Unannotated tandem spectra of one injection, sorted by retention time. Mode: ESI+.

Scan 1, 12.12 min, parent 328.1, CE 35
m/z & Relative \\
166.1 & 999 \\
310.2 & 21 \\
311.0 & 29 \\

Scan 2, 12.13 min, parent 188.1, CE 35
m/z & Relative \\
170.1 & 999 \\

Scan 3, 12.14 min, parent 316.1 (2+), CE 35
m/z & Relative \\
130.0 & 999 \\
131.1 & 78 \\
233.2 & 35 \\
241.5 & 28 \\
242.6 & 93 \\
243.3 & 47 \\
250.5 & 152 \\
251.7 & 626 \\
252.8 & 29 \\
269.3 & 38 \\
270.3 & 26 \\
271.8 & 25 \\
274.7 & 53 \\
275.8 & 90 \\
277.7 & 57 \\
278.8 & 150 \\
283.7 & 171 \\
284.8 & 222 \\
297.2 & 55 \\
298.3 & 37 \\
299.2 & 37 \\
306.8 & 382 \\
307.8 & 601 \\
324.2 & 45 \\
371.2 & 375 \\
372.4 & 99 \\
373.2 & 866 \\
374.2 & 80 \\
411.2 & 26 \\
413.2 & 73 \\
427.2 & 40 \\
500.2 & 164 \\
502.1 & 564 \\
503.2 & 100 \\
542.3 & 78 \\
556.1 & 41 \\

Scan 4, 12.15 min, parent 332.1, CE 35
m/z & Relative \\
124.0 & 22 \\
134.1 & 21 \\
152.1 & 765 \\
170.1 & 999 \\
314.2 & 538 \\

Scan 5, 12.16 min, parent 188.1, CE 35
m/z & Relative \\
170.1 & 999 \\

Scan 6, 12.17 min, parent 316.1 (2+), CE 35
m/z & Relative \\
130.0 & 999 \\
131.1 & 58 \\
193.1 & 26 \\
233.1 & 35 \\
241.6 & 55 \\
242.8 & 190 \\
250.6 & 192 \\
251.7 & 503 \\
252.8 & 33 \\
270.8 & 29 \\
274.6 & 22 \\
275.7 & 90 \\
277.6 & 63 \\
278.7 & 119 \\
283.8 & 124 \\
284.8 & 237 \\
298.4 & 34 \\
299.2 & 22 \\
306.6 & 234 \\
307.6 & 498 \\
308.4 & 134 \\
324.1 & 38 \\
371.1 & 337 \\
372.3 & 69 \\
373.2 & 894 \\
374.3 & 122 \\
413.4 & 51 \\
425.3 & 22 \\
427.2 & 43 \\
484.1 & 22 \\
500.3 & 208 \\
501.2 & 23 \\
502.2 & 500 \\
503.2 & 109 \\
542.3 & 67 \\
556.3 & 62 \\

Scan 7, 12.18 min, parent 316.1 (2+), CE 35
m/z & Relative \\
130.1 & 769 \\
131.1 & 39 \\
193.1 & 22 \\
233.0 & 21 \\
242.8 & 161 \\
251.7 & 600 \\
275.7 & 70 \\
278.7 & 129 \\
284.8 & 355 \\
298.2 & 23 \\
299.3 & 22 \\
307.6 & 605 \\
308.2 & 70 \\
310.3 & 20 \\
373.1 & 999 \\
374.3 & 128 \\
413.1 & 69 \\
427.3 & 32 \\
502.2 & 609 \\
503.2 & 129 \\
542.3 & 61 \\
556.3 & 56 \\

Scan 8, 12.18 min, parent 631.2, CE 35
m/z & Relative \\
373.2 & 850 \\
427.3 & 21 \\
484.3 & 54 \\
502.1 & 999 \\
612.8 & 32 \\
613.4 & 164 \\

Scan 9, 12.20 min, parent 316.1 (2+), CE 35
m/z & Relative \\
130.0 & 999 \\
131.0 & 70 \\
241.7 & 71 \\
242.8 & 121 \\
250.8 & 208 \\
251.7 & 556 \\
252.8 & 29 \\
271.2 & 29 \\
275.0 & 26 \\
275.7 & 97 \\
277.7 & 48 \\
278.8 & 138 \\
283.8 & 112 \\
284.8 & 321 \\
298.3 & 55 \\
299.2 & 34 \\
306.5 & 230 \\
307.6 & 583 \\
308.3 & 118 \\
324.1 & 39 \\
371.1 & 384 \\
372.3 & 110 \\
373.2 & 890 \\
374.2 & 112 \\
411.1 & 25 \\
413.2 & 40 \\
427.1 & 34 \\
500.2 & 217 \\
501.6 & 115 \\
502.2 & 374 \\
503.3 & 92 \\
504.1 & 25 \\
540.2 & 26 \\
542.3 & 75 \\
554.3 & 28 \\
556.4 & 29 \\

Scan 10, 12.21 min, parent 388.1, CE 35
m/z & Relative \\
122.0 & 52 \\
140.0 & 23 \\
302.3 & 50 \\
344.2 & 999 \\

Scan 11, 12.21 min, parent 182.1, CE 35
m/z & Relative \\
136.1 & 246 \\
165.0 & 999 \\

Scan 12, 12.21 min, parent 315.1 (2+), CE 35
m/z & Relative \\
130.1 & 893 \\
131.1 & 26 \\
181.3 & 26 \\
230.9 & 27 \\
233.4 & 23 \\
241.6 & 211 \\
242.3 & 20 \\
250.7 & 745 \\
268.6 & 30 \\
270.5 & 20 \\
274.7 & 57 \\
277.6 & 150 \\
278.2 & 21 \\
283.6 & 261 \\
284.3 & 72 \\
287.2 & 31 \\
297.3 & 88 \\
298.1 & 37 \\
306.3 & 276 \\
306.9 & 442 \\
370.3 & 107 \\
371.2 & 999 \\
372.2 & 72 \\
411.2 & 78 \\
425.1 & 64 \\
482.3 & 44 \\
500.2 & 706 \\
501.3 & 81 \\
540.4 & 81 \\
554.3 & 72 \\

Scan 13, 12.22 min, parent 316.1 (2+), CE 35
m/z & Relative \\
130.0 & 841 \\
131.0 & 49 \\
233.1 & 25 \\
242.6 & 120 \\
245.1 & 32 \\
251.7 & 564 \\
271.8 & 23 \\
275.6 & 79 \\
278.7 & 159 \\
284.7 & 360 \\
298.3 & 46 \\
299.1 & 26 \\
307.6 & 603 \\
308.3 & 101 \\
310.2 & 20 \\
324.1 & 44 \\
373.2 & 999 \\
374.1 & 127 \\
399.2 & 26 \\
413.1 & 75 \\
427.3 & 46 \\
484.3 & 25 \\
502.2 & 653 \\
503.2 & 137 \\
542.2 & 72 \\
556.3 & 40 \\

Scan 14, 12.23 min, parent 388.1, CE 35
m/z & Relative \\
122.0 & 65 \\
140.1 & 24 \\
209.1 & 23 \\
302.3 & 55 \\
344.3 & 999 \\
345.3 & 157 \\

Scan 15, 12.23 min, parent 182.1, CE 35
m/z & Relative \\
136.0 & 273 \\
165.0 & 999 \\

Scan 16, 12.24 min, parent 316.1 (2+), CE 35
m/z & Relative \\
130.0 & 803 \\
131.1 & 28 \\
193.2 & 26 \\
233.2 & 35 \\
242.7 & 108 \\
251.6 & 568 \\
275.5 & 82 \\
278.7 & 92 \\
284.7 & 258 \\
297.7 & 27 \\
298.4 & 76 \\
299.2 & 28 \\
307.5 & 623 \\
308.2 & 53 \\
371.2 & 58 \\
373.2 & 999 \\
374.3 & 38 \\
399.2 & 22 \\
413.3 & 76 \\
427.3 & 41 \\
484.1 & 35 \\
500.3 & 53 \\
501.3 & 103 \\
502.2 & 581 \\
503.2 & 70 \\
542.4 & 68 \\
556.3 & 59 \\

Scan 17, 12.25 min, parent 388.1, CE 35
m/z & Relative \\
122.1 & 58 \\
302.3 & 44 \\
344.3 & 999 \\
345.3 & 188 \\

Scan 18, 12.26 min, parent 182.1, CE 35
m/z & Relative \\
136.0 & 270 \\
137.1 & 26 \\
141.9 & 20 \\
165.0 & 999 \\
166.1 & 82 \\

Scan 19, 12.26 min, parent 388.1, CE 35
m/z & Relative \\
122.1 & 61 \\
302.3 & 44 \\
344.3 & 999 \\

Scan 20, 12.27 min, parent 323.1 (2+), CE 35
m/z & Relative \\
130.0 & 853 \\
131.1 & 41 \\
160.2 & 39 \\
161.1 & 68 \\
193.1 & 39 \\
195.2 & 22 \\
200.1 & 42 \\
233.0 & 28 \\
240.5 & 62 \\
248.7 & 26 \\
249.7 & 80 \\
257.8 & 190 \\
258.7 & 995 \\
261.1 & 21 \\
277.1 & 328 \\
278.1 & 23 \\
278.9 & 36 \\
282.7 & 62 \\
291.7 & 239 \\
294.7 & 44 \\
304.3 & 76 \\
305.2 & 173 \\
306.4 & 30 \\
314.0 & 299 \\
314.8 & 430 \\
385.2 & 109 \\
386.4 & 149 \\
387.2 & 999 \\
388.3 & 44 \\
427.2 & 114 \\
498.3 & 36 \\
514.2 & 64 \\
515.4 & 148 \\
516.2 & 614 \\
517.2 & 46 \\
556.3 & 152 \\

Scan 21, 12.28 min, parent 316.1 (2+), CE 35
m/z & Relative \\
130.0 & 776 \\
131.0 & 36 \\
136.2 & 37 \\
154.2 & 46 \\
170.1 & 105 \\
232.9 & 36 \\
242.5 & 130 \\
245.2 & 35 \\
251.6 & 612 \\
252.3 & 36 \\
253.2 & 33 \\
269.4 & 34 \\
270.2 & 68 \\
271.2 & 69 \\
272.2 & 33 \\
274.7 & 87 \\
275.7 & 59 \\
278.6 & 115 \\
284.6 & 308 \\
297.4 & 44 \\
298.2 & 230 \\
299.2 & 66 \\
307.0 & 256 \\
307.8 & 560 \\
371.2 & 92 \\
372.2 & 84 \\
373.2 & 999 \\
374.2 & 32 \\
413.1 & 77 \\
427.3 & 65 \\
484.3 & 37 \\
501.5 & 146 \\
502.2 & 655 \\
503.3 & 49 \\
542.3 & 80 \\
556.3 & 62 \\

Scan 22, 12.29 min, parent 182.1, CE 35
m/z & Relative \\
136.1 & 267 \\
137.1 & 23 \\
142.0 & 29 \\
165.0 & 999 \\
166.1 & 80 \\

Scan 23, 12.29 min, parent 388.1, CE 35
m/z & Relative \\
122.1 & 63 \\
140.1 & 20 \\
302.3 & 40 \\
344.3 & 999 \\

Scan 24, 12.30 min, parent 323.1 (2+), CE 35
m/z & Relative \\
130.1 & 924 \\
142.1 & 46 \\
160.2 & 64 \\
161.1 & 64 \\
193.1 & 70 \\
195.1 & 33 \\
233.1 & 50 \\
240.6 & 59 \\
249.6 & 81 \\
257.9 & 410 \\
258.6 & 962 \\
259.3 & 31 \\
277.1 & 125 \\
278.3 & 30 \\
279.1 & 32 \\
281.8 & 32 \\
282.7 & 55 \\
290.9 & 74 \\
291.7 & 241 \\
294.5 & 28 \\
304.3 & 63 \\
305.2 & 130 \\
313.9 & 360 \\
314.8 & 436 \\
385.2 & 251 \\
386.4 & 111 \\
387.2 & 999 \\
409.1 & 36 \\
426.6 & 30 \\
427.3 & 87 \\
498.4 & 40 \\
514.2 & 163 \\
515.4 & 94 \\
516.2 & 685 \\
554.3 & 36 \\
556.3 & 139 \\

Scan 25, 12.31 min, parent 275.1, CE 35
m/z & Relative \\
113.0 & 999 \\
196.1 & 47 \\
257.2 & 59 \\

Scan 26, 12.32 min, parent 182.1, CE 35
m/z & Relative \\
136.1 & 268 \\
137.1 & 20 \\
142.1 & 73 \\
165.0 & 999 \\
166.1 & 80 \\

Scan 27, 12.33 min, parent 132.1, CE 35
m/z & Relative \\
86.2 & 201 \\
87.0 & 999 \\
116.1 & 23 \\

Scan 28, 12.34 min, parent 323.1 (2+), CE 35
m/z & Relative \\
130.0 & 788 \\
131.1 & 41 \\
142.1 & 47 \\
160.2 & 41 \\
161.1 & 50 \\
193.2 & 42 \\
233.1 & 52 \\
240.7 & 67 \\
249.6 & 71 \\
257.8 & 194 \\
258.7 & 999 \\
261.0 & 26 \\
273.5 & 28 \\
277.3 & 69 \\
278.5 & 48 \\
282.7 & 62 \\
287.3 & 22 \\
291.1 & 73 \\
291.8 & 207 \\
304.3 & 71 \\
305.2 & 142 \\
306.1 & 51 \\
314.1 & 300 \\
314.7 & 361 \\
315.3 & 53 \\
385.2 & 182 \\
386.2 & 83 \\
387.2 & 961 \\
388.3 & 42 \\
427.3 & 106 \\
498.2 & 26 \\
514.2 & 110 \\
516.1 & 718 \\
517.1 & 42 \\
538.1 & 26 \\
556.2 & 124 \\

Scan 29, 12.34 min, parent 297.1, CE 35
m/z & Relative \\
135.0 & 362 \\
185.1 & 999 \\
251.1 & 29 \\
253.2 & 25 \\
278.3 & 32 \\
279.3 & 100 \\
280.3 & 24 \\
281.2 & 41 \\

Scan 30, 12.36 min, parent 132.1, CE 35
m/z & Relative \\
86.0 & 999 \\
87.0 & 80 \\

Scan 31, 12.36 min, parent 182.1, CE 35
m/z & Relative \\
136.1 & 235 \\
140.9 & 31 \\
165.0 & 999 \\

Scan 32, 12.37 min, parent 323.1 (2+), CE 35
m/z & Relative \\
130.0 & 848 \\
142.1 & 115 \\
143.1 & 46 \\
160.0 & 69 \\
161.2 & 43 \\
193.1 & 68 \\
195.2 & 33 \\
233.1 & 49 \\
240.5 & 79 \\
249.8 & 57 \\
257.9 & 255 \\
258.7 & 999 \\
261.1 & 34 \\
277.1 & 55 \\
278.1 & 30 \\
278.9 & 68 \\
280.2 & 29 \\
282.6 & 63 \\
290.5 & 31 \\
291.6 & 236 \\
304.4 & 54 \\
305.1 & 211 \\
314.0 & 327 \\
314.8 & 384 \\
385.2 & 169 \\
386.4 & 156 \\
387.2 & 925 \\
388.2 & 37 \\
409.1 & 37 \\
427.2 & 98 \\
498.2 & 33 \\
514.2 & 145 \\
515.4 & 110 \\
516.3 & 638 \\
555.5 & 30 \\
556.3 & 120 \\

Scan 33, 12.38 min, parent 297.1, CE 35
m/z & Relative \\
134.9 & 407 \\
185.2 & 999 \\
237.5 & 20 \\
239.3 & 32 \\
251.1 & 80 \\
253.2 & 45 \\
255.5 & 34 \\
261.2 & 38 \\
267.2 & 20 \\
268.7 & 33 \\
278.3 & 43 \\
279.3 & 319 \\
280.2 & 29 \\
281.2 & 55 \\
282.2 & 26 \\
288.0 & 74 \\

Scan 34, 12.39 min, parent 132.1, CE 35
m/z & Relative \\
86.0 & 999 \\
87.1 & 76 \\

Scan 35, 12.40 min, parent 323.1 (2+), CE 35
m/z & Relative \\
130.0 & 889 \\
131.1 & 34 \\
142.1 & 85 \\
143.2 & 33 \\
160.1 & 54 \\
161.2 & 63 \\
180.1 & 64 \\
193.0 & 55 \\
195.2 & 36 \\
200.0 & 33 \\
233.2 & 61 \\
240.6 & 91 \\
249.8 & 63 \\
258.0 & 247 \\
258.7 & 962 \\
261.0 & 53 \\
277.1 & 86 \\
278.9 & 51 \\
281.9 & 54 \\
282.7 & 75 \\
291.6 & 280 \\
304.4 & 75 \\
305.1 & 264 \\
306.2 & 57 \\
314.0 & 330 \\
314.8 & 491 \\
385.2 & 130 \\
386.4 & 134 \\
387.2 & 999 \\
388.2 & 53 \\
427.2 & 114 \\
514.2 & 73 \\
515.4 & 113 \\
516.2 & 742 \\
517.2 & 36 \\
556.3 & 164 \\

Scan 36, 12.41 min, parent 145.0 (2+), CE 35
m/z & Relative \\
84.9 & 88 \\
96.9 & 115 \\
99.0 & 260 \\
101.1 & 36 \\
101.9 & 28 \\
103.1 & 22 \\
104.0 & 64 \\
108.9 & 38 \\
112.5 & 22 \\
115.1 & 22 \\
117.1 & 45 \\
121.7 & 47 \\
124.1 & 299 \\
127.0 & 999 \\
128.0 & 29 \\
132.9 & 260 \\
133.6 & 36 \\
141.9 & 51 \\
153.3 & 43 \\

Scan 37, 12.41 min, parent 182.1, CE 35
m/z & Relative \\
136.1 & 236 \\
140.1 & 32 \\
140.9 & 78 \\
158.9 & 40 \\
161.2 & 50 \\
164.2 & 66 \\
165.1 & 999 \\
169.9 & 28 \\

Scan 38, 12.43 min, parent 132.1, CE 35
m/z & Relative \\
86.0 & 999 \\
87.0 & 78 \\

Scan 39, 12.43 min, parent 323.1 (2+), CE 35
m/z & Relative \\
130.0 & 719 \\
142.2 & 50 \\
143.1 & 40 \\
144.0 & 42 \\
160.1 & 79 \\
161.1 & 50 \\
180.1 & 104 \\
193.2 & 27 \\
195.2 & 30 \\
200.1 & 28 \\
233.1 & 35 \\
240.5 & 43 \\
249.6 & 59 \\
257.5 & 60 \\
258.6 & 999 \\
261.2 & 28 \\
277.1 & 86 \\
278.4 & 84 \\
282.8 & 53 \\
287.2 & 31 \\
291.6 & 257 \\
304.4 & 77 \\
305.1 & 205 \\
306.0 & 40 \\
314.4 & 489 \\
315.3 & 49 \\
385.1 & 62 \\
386.4 & 105 \\
387.2 & 927 \\
388.2 & 62 \\
427.3 & 89 \\
498.3 & 26 \\
514.4 & 24 \\
516.2 & 720 \\
517.2 & 56 \\
556.3 & 126 \\

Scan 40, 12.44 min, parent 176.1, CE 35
m/z & Relative \\
130.0 & 999 \\
134.1 & 21 \\
135.1 & 23 \\
158.0 & 42 \\

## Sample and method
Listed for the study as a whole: Medicago truncatula, blank sample
Instrument: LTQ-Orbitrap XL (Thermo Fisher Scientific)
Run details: treatment: 34S-labeled; tissue: shoot; organism: Medicago truncatula
Project: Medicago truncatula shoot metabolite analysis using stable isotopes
